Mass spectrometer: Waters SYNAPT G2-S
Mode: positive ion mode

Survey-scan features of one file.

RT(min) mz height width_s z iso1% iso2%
7.61 561.206 2.3e2 5 - - -
7.61 128.954 1.8e2 8 - - -
7.62 236.166 2.6e2 4 - - -
7.65 759.223 4.4e2 5 - - -
7.65 688.156 1.8e2 6 - - -
7.66 428.308 4.1e2 4 - - -
7.66 403.539 1.8e2 5 - - -
7.69 159.058 2.2e2 13 - - -
7.70 652.411 3.4e2 8 - - -
7.71 380.118 3.9e2 5 - - -
7.71 170.128 2.4e2 12 - - -
7.72 111.092 3.5e2 41 - - -
7.72 128.954 2.6e2 11 - - -
7.73 365.106 2.4e2 4 - - -
7.75 366.139 2.8e2 20 - - -
7.76 183.114 3.4e2 8 - - -
7.79 208.169 3.4e2 4 - - -
7.86 413.196 4.2e2 19 - - -
7.86 399.216 2.6e2 7 - - -
7.88 252.195 4.2e2 5 - - -
7.88 100.112 3.9e2 13 - - -
7.90 769.126 2.3e2 11 - - -
7.91 159.059 3.7e2 7 - - -
7.94 415.213 2.6e2 19 - - -
8.13 769.123 4.2e2 7 - - -
8.14 409.293 4.4e2 6 - - -
8.16 256.964 4.4e2 11 - - -
8.19 252.195 3.9e2 11 - - -
8.22 992.492 4.0e2 12 - - -
9.62 341.092 4.4e2 9 - - -
9.67 539.317 3.6e2 8 - - -
9.75 346.279 3.8e2 5 - - -
9.78 345.244 3.5e2 16 - - -
9.88 383.220 4.3e2 38 - - -
9.94 194.117 3.6e2 29 - - -
10.14 280.236 3.2e2 16 - - -
10.17 515.679 2.7e2 14 - - -
10.20 1081.268 3.0e2 23 - - -
10.20 149.023 2.3e2 19 - - -
10.23 369.243 3.9e2 29 - - -
10.29 627.536 4.2e2 23 - - -
10.29 357.275 2.5e2 26 - - -
10.32 723.414 3.0e2 17 - - -
10.32 369.256 2.4e2 36 - - -
10.35 170.129 2.5e2 27 - - -
10.38 254.212 3.4e2 39 - - -
10.45 1084.606 2.8e2 31 - - -
10.50 435.314 2.8e2 26 - - -
10.50 1021.368 2.5e2 31 - - -
10.57 237.222 3.0e2 50 - - -
10.57 292.227 2.8e2 24 - - -
10.60 379.255 3.7e2 53 - - -
10.60 373.305 3.6e2 39 - - -
10.60 435.308 2.9e2 13 - - -
10.60 345.275 2.0e2 20 - - -
10.63 321.240 4.0e2 58 - - -
10.63 508.636 3.2e2 17 - - -
10.63 1027.320 2.5e2 35 - - -
10.66 471.323 3.5e2 17 - - -
10.66 295.226 3.5e2 26 - - -
10.72 490.661 4.4e2 20 - - -
10.72 1074.316 3.8e2 13 - - -
10.72 311.127 3.8e2 13 - - -
10.72 293.212 3.1e2 19 - - -
10.72 1036.384 2.8e2 61 - - -
10.72 325.211 2.1e2 17 - - -
10.75 395.268 3.6e2 22 - - -
10.75 228.269 3.2e2 22 - - -
10.75 341.304 2.9e2 17 - - -
10.78 259.256 4.0e2 18 - - -
10.81 410.030 3.0e2 21 - - -
10.81 621.282 2.8e2 13 - - -
10.85 429.034 2.5e2 20 - - -
10.85 401.231 2.3e2 13 - - -
10.93 411.310 2.8e2 39 - - -
10.93 245.225 1.6e2 11 - - -
10.97 124.088 2.8e2 41 - - -
10.97 183.194 2.4e2 13 - - -
10.97 425.317 2.1e2 15 - - -
11.00 475.649 3.9e2 45 - - -
11.03 339.289 3.8e2 11 - - -
11.03 383.221 3.2e2 58 - - -
11.03 285.291 2.9e2 30 - - -
11.03 553.300 2.6e2 21 - - -
11.03 254.249 2.5e2 13 - - -
11.07 239.238 4.3e2 22 - - -
11.07 281.251 3.6e2 21 - - -
11.07 95.086 2.2e2 13 - - -
11.12 1050.323 4.0e2 13 - - -
11.12 563.253 3.4e2 13 - - -
11.12 109.101 3.4e2 30 - - -
11.12 496.337 2.9e2 17 - - -
11.12 909.547 2.4e2 22 - - -
11.12 542.274 2.3e2 13 - - -
11.12 382.255 2.1e2 11 - - -
11.15 319.225 3.6e2 17 - - -
11.19 523.150 4.2e2 10 - - -
11.19 417.337 2.9e2 8 - - -
11.19 451.305 2.9e2 33 - - -
11.19 497.347 2.2e2 35 - - -
